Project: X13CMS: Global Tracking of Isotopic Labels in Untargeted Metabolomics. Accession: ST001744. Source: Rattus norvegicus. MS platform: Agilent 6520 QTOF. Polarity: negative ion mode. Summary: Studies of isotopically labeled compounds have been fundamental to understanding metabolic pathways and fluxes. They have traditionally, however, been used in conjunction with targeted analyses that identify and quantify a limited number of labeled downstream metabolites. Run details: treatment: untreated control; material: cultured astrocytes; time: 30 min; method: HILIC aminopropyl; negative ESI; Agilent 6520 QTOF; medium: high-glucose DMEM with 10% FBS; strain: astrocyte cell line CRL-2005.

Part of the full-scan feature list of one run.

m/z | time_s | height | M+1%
1382.912 | 1086 | 2.6e3 | -
1134.907 | 1086 | 2.6e3 | -
566.999 | 1086 | 2.4e3 | -
762.461 | 1086 | 2.2e3 | 116
1207.948 | 1087 | 2.9e3 | -
669.985 | 1087 | 2.7e3 | -
1219.928 | 1087 | 2.5e3 | -
1211.945 | 1087 | 2.5e3 | -
1259.908 | 1087 | 2.4e3 | -
953.952 | 1088 | 3.2e3 | 78
885.958 | 1088 | 3.2e3 | -
1065.930 | 1088 | 3.1e3 | -
720.956 | 1088 | 2.9e3 | -
844.469 | 1088 | 2.9e3 | -
1078.456 | 1088 | 2.9e3 | -
873.454 | 1088 | 2.8e3 | -
1172.945 | 1088 | 2.6e3 | -
1025.438 | 1088 | 2.4e3 | -
1429.910 | 1088 | 2.4e3 | -
1247.928 | 1088 | 2.4e3 | -
1176.906 | 1088 | 2.4e3 | -
996.946 | 1089 | 6.5e3 | -
1142.956 | 1089 | 2.5e3 | -
1381.903 | 1089 | 2.4e3 | -
791.448 | 1089 | 2.2e3 | -
1504.899 | 1089 | 2.1e3 | -
799.015 | 1090 | 4.5e3 | -
1270.933 | 1090 | 3.2e3 | -
1067.966 | 1090 | 2.8e3 | -
1216.908 | 1090 | 2.5e3 | -
1341.914 | 1090 | 2.5e3 | -
1170.944 | 1090 | 2.4e3 | -
1271.443 | 1090 | 2.2e3 | -
1195.926 | 1090 | 2.1e3 | -
1261.925 | 1090 | 2.1e3 | -
1347.932 | 1090 | 2.1e3 | -
942.929 | 1091 | 3.2e3 | 78
1230.930 | 1091 | 3.1e3 | -
1265.954 | 1091 | 2.9e3 | -
914.453 | 1091 | 2.9e3 | -
832.450 | 1091 | 2.9e3 | -
1212.945 | 1091 | 2.7e3 | -
1370.904 | 1091 | 2.6e3 | -
1252.935 | 1091 | 2.6e3 | -
1113.971 | 1091 | 2.4e3 | -
1254.453 | 1091 | 2.2e3 | -
1177.914 | 1091 | 2.2e3 | -
1358.894 | 1091 | 2.1e3 | -
914.946 | 1092 | 7.8e3 | -
790.942 | 1092 | 4.6e3 | -
880.991 | 1092 | 3.6e3 | -
941.924 | 1092 | 2.5e3 | -
1094.914 | 1092 | 2.4e3 | -
961.476 | 1092 | 2.2e3 | -
1257.914 | 1092 | 2.2e3 | -
1021.967 | 1092 | 2.2e3 | -
831.957 | 1093 | 6.8e3 | -
1024.928 | 1093 | 3.2e3 | 94
775.990 | 1093 | 3.1e3 | -
402.980 | 1093 | 3.1e3 | -
778.928 | 1093 | 3.1e3 | -
997.963 | 1093 | 2.8e3 | -
834.945 | 1093 | 2.8e3 | -
989.978 | 1093 | 2.7e3 | -
211.062 | 1093 | 2.7e3 | -
1049.957 | 1093 | 2.5e3 | -
902.438 | 1093 | 2.4e3 | -
984.440 | 1093 | 2.4e3 | -
831.450 | 1093 | 2.4e3 | -
879.455 | 1093 | 2.3e3 | -
861.434 | 1093 | 2.2e3 | -
931.925 | 1093 | 2.1e3 | -
1412.892 | 1093 | 2.1e3 | -
803.460 | 1094 | 2.7e3 | -
1031.943 | 1094 | 2.4e3 | -
1125.966 | 1094 | 2.2e3 | -
1422.897 | 1094 | 2.2e3 | -
1318.906 | 1094 | 2.1e3 | -
1054.908 | 1095 | 4.2e3 | -
858.000 | 1095 | 3.1e3 | -
819.922 | 1095 | 3.1e3 | -
612.059 | 1095 | 2.6e3 | -
587.992 | 1095 | 2.5e3 | -
1055.936 | 1095 | 2.5e3 | -
1012.910 | 1095 | 2.4e3 | -
985.444 | 1095 | 2.4e3 | -
859.923 | 1095 | 2.3e3 | -
657.992 | 1096 | 3.7e3 | -
215.039 | 1096 | 3.7e3 | -
1052.907 | 1096 | 3.4e3 | -
873.944 | 1096 | 3.3e3 | -
1043.982 | 1096 | 2.8e3 | -
949.964 | 1096 | 2.6e3 | -
1301.919 | 1096 | 2.4e3 | -
1312.904 | 1096 | 2.4e3 | -
1248.902 | 1096 | 2.3e3 | -
1218.911 | 1097 | 3.4e3 | -
1135.918 | 1097 | 2.9e3 | -
973.947 | 1097 | 2.5e3 | -
1137.925 | 1097 | 2.4e3 | -
